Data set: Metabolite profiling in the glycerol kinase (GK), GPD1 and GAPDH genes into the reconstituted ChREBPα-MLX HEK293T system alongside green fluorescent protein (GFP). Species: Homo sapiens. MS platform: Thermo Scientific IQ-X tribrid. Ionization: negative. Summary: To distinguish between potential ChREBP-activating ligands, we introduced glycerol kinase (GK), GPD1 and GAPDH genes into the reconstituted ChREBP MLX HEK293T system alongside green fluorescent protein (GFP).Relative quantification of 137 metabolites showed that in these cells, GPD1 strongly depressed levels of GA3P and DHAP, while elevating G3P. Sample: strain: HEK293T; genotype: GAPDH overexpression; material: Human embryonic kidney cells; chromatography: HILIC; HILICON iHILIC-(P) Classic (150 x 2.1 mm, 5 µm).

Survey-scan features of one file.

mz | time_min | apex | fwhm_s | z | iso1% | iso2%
212.075 | 8.31 | 2.0e4 | 23 | - | - | -
160.949 | 8.31 | 2.0e4 | 17 | - | - | -
87.045 | 8.31 | 2.0e4 | 7 | - | - | -
112.999 | 8.31 | 2.0e4 | 9 | - | - | -
154.975 | 8.31 | 1.9e4 | 7 | - | - | -
105.997 | 8.31 | 1.8e4 | 9 | - | - | -
96.960 | 8.31 | 1.8e4 | 7 | - | - | -
105.019 | 8.31 | 1.7e4 | 9 | - | - | -
72.009 | 8.31 | 1.7e4 | 6 | - | - | -
83.014 | 8.31 | 1.7e4 | 9 | - | - | -
109.041 | 8.31 | 1.6e4 | 10 | - | - | -
123.056 | 8.31 | 1.4e4 | 13 | - | - | -
75.633 | 8.31 | 1.4e4 | 7 | - | - | -
113.036 | 8.31 | 1.2e4 | 18 | - | - | -
709.050 | 8.31 | 1.2e4 | 7 | - | - | -
380.026 | 8.33 | 1.6e5 | 6 | 1 | 5 | -
151.518 | 8.33 | 1.1e5 | 7 | - | - | -
151.521 | 8.33 | 8.3e4 | 7 | - | - | -
282.038 | 8.33 | 7.2e4 | 7 | - | - | -
855.065 | 8.33 | 6.3e4 | 6 | - | - | -
300.049 | 8.33 | 5.5e4 | 9 | - | - | -
393.094 | 8.33 | 5.4e4 | 9 | - | - | -
334.125 | 8.33 | 5.3e4 | 6 | - | - | -
80.963 | 8.33 | 4.0e4 | 10 | - | - | -
487.099 | 8.33 | 3.6e4 | 7 | - | - | -
201.017 | 8.33 | 3.4e4 | 6 | - | - | -
839.090 | 8.33 | 3.3e4 | 6 | - | - | -
684.051 | 8.33 | 3.1e4 | 7 | - | - | -
610.066 | 8.33 | 3.1e4 | 6 | - | - | -
591.062 | 8.33 | 3.1e4 | 4 | - | - | -
236.077 | 8.33 | 3.0e4 | 6 | - | - | -
131.091 | 8.33 | 2.8e4 | 7 | - | - | -
148.040 | 8.33 | 2.7e4 | 9 | - | - | -
382.042 | 8.33 | 2.4e4 | 7 | - | - | -
151.768 | 8.33 | 2.2e4 | 7 | - | - | -
94.030 | 8.33 | 2.0e4 | 7 | - | - | -
171.077 | 8.33 | 1.8e4 | 7 | - | - | -
151.772 | 8.33 | 1.7e4 | 7 | - | - | -
250.972 | 8.33 | 1.6e4 | 6 | - | - | -
602.145 | 8.33 | 1.5e4 | 7 | - | - | -
117.056 | 8.33 | 1.5e4 | 7 | - | - | -
166.975 | 8.33 | 1.5e4 | 7 | - | - | -
126.056 | 8.33 | 1.5e4 | 7 | - | - | -
75.634 | 8.33 | 1.4e4 | 7 | - | - | -
315.532 | 8.33 | 1.4e4 | 7 | - | - | -
130.062 | 8.36 | 1.9e5 | 9 | - | - | -
211.025 | 8.36 | 7.3e4 | 9 | - | - | -
232.010 | 8.36 | 5.7e4 | 10 | - | - | -
403.053 | 8.36 | 3.4e4 | 7 | - | - | -
233.078 | 8.36 | 3.3e4 | 10 | - | - | -
288.006 | 8.36 | 2.1e4 | 9 | - | - | -
189.040 | 8.36 | 1.6e4 | 10 | - | - | -
443.046 | 8.36 | 1.3e4 | 6 | - | - | -
843.134 | 8.38 | 1.6e5 | 6 | 1 | 19 | -
501.030 | 8.38 | 1.0e5 | 6 | - | - | -
604.130 | 8.38 | 3.3e4 | 9 | - | - | -
459.020 | 8.38 | 2.4e4 | 6 | - | - | -
271.984 | 8.38 | 2.1e4 | 7 | - | - | -
200.947 | 8.38 | 2.0e4 | 6 | - | - | -
815.165 | 8.38 | 1.7e4 | 7 | - | - | -
327.950 | 8.38 | 1.6e4 | 7 | - | - | -
670.055 | 8.38 | 1.6e4 | 7 | - | - | -
247.984 | 8.41 | 9.7e4 | 10 | - | - | -
484.073 | 8.41 | 3.7e4 | 8 | - | - | -
102.970 | 8.41 | 3.0e4 | 9 | - | - | -
130.998 | 8.41 | 1.5e4 | 7 | - | - | -
259.022 | 8.43 | 1.9e5 | 6 | - | - | -
246.062 | 8.43 | 1.3e5 | 9 | 1 | 10 | -
210.008 | 8.43 | 6.8e4 | 8 | - | - | -
191.020 | 8.43 | 4.7e4 | 13 | - | - | -
158.082 | 8.43 | 4.5e4 | 9 | - | - | -
260.089 | 8.43 | 4.2e4 | 13 | 1 | 12 | -
440.047 | 8.43 | 2.0e4 | 6 | - | - | -
519.041 | 8.46 | 5.2e4 | 5 | - | - | -
399.010 | 8.46 | 4.6e4 | 5 | - | - | -
298.069 | 8.46 | 2.1e4 | 6 | - | - | -
148.991 | 8.46 | 1.8e4 | 6 | - | - | -
345.961 | 8.46 | 1.3e4 | 5 | - | - | -
326.989 | 8.48 | 1.1e5 | 8 | - | - | -
164.986 | 8.48 | 1.0e5 | 6 | - | - | -
308.005 | 8.48 | 9.9e4 | 6 | - | - | -
405.982 | 8.48 | 6.6e4 | 6 | - | - | -
196.895 | 8.48 | 4.3e4 | 6 | - | - | -
275.125 | 8.48 | 4.2e4 | 8 | - | - | -
371.015 | 8.48 | 3.0e4 | 6 | - | - | -
322.045 | 8.48 | 2.9e4 | 11 | - | - | -
163.025 | 8.48 | 2.5e4 | 9 | - | - | -
248.047 | 8.48 | 2.0e4 | 8 | - | - | -
280.104 | 8.48 | 1.8e4 | 8 | - | - | -
138.980 | 8.48 | 1.4e4 | 8 | - | - | -
290.088 | 8.48 | 1.4e4 | 9 | - | - | -
497.101 | 8.51 | 1.5e5 | 9 | 1 | 19 | 10
280.035 | 8.51 | 4.9e4 | 12 | - | - | -
268.983 | 8.51 | 2.9e4 | 17 | - | - | -
219.062 | 8.51 | 2.9e4 | 9 | - | - | -
711.116 | 8.51 | 2.0e4 | 6 | - | - | -
512.822 | 8.53 | 1.4e5 | 8 | 1 | 5 | -
414.846 | 8.53 | 1.1e5 | 8 | - | - | -
398.886 | 8.53 | 7.2e4 | 8 | - | - | -
254.913 | 8.53 | 6.5e4 | 9 | - | - | -
